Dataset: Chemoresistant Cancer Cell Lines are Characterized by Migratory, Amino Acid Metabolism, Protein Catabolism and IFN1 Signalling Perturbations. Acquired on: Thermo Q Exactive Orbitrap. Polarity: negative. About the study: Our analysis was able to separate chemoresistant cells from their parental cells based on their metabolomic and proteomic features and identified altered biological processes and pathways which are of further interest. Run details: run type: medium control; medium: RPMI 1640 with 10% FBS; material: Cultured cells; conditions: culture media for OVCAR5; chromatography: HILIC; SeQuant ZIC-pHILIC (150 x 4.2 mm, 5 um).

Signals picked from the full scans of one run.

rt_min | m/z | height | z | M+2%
12.25 | 293.0562 | 2.2e5 | - | -
12.26 | 170.9965 | 6.2e5 | - | -
12.26 | 313.7332 | 2.7e5 | - | -
12.28 | 90.9712 | 2.3e5 | - | -
12.28 | 223.8095 | 2.2e5 | - | -
12.28 | 453.3339 | 2.0e5 | - | -
12.28 | 196.8315 | 2.0e5 | - | -
12.31 | 290.0878 | 6.1e5 | - | -
12.31 | 678.4995 | 3.6e5 | - | -
12.31 | 342.1187 | 2.2e5 | - | -
12.32 | 338.7138 | 2.0e5 | - | -
12.34 | 144.9751 | 4.9e5 | - | -
12.34 | 276.7132 | 2.9e5 | - | -
12.34 | 160.8490 | 2.2e5 | - | -
12.37 | 215.9492 | 4.3e5 | - | -
12.37 | 304.8825 | 3.5e5 | - | -
12.37 | 291.0407 | 2.7e5 | - | -
12.38 | 211.9541 | 1.9e6 | - | -
12.38 | 213.9518 | 1.5e6 | - | -
12.38 | 300.8866 | 7.6e5 | - | -
12.38 | 311.8499 | 6.2e5 | - | -
12.38 | 193.9880 | 5.3e5 | - | -
12.38 | 313.8481 | 3.9e5 | - | -
12.38 | 307.8665 | 3.6e5 | - | -
12.38 | 195.9765 | 3.2e5 | - | -
12.40 | 391.8169 | 2.9e5 | - | -
12.40 | 309.0431 | 2.7e5 | - | -
12.41 | 179.0556 | 1.4e6 | - | -
12.41 | 278.7106 | 2.5e5 | - | -
12.41 | 177.0400 | 2.3e5 | - | -
12.43 | 302.8845 | 8.4e5 | - | -
12.43 | 120.0696 | 6.0e5 | - | -
12.43 | 164.0384 | 3.2e5 | - | -
12.44 | 586.2056 | 3.7e5 | - | -
12.44 | 287.7972 | 2.6e5 | - | -
12.46 | 193.9797 | 4.7e5 | - | -
12.49 | 221.7889 | 4.6e5 | - | -
12.50 | 233.9819 | 4.6e5 | - | -
12.52 | 283.8008 | 9.0e5 | - | -
12.53 | 145.0048 | 2.0e6 | - | -
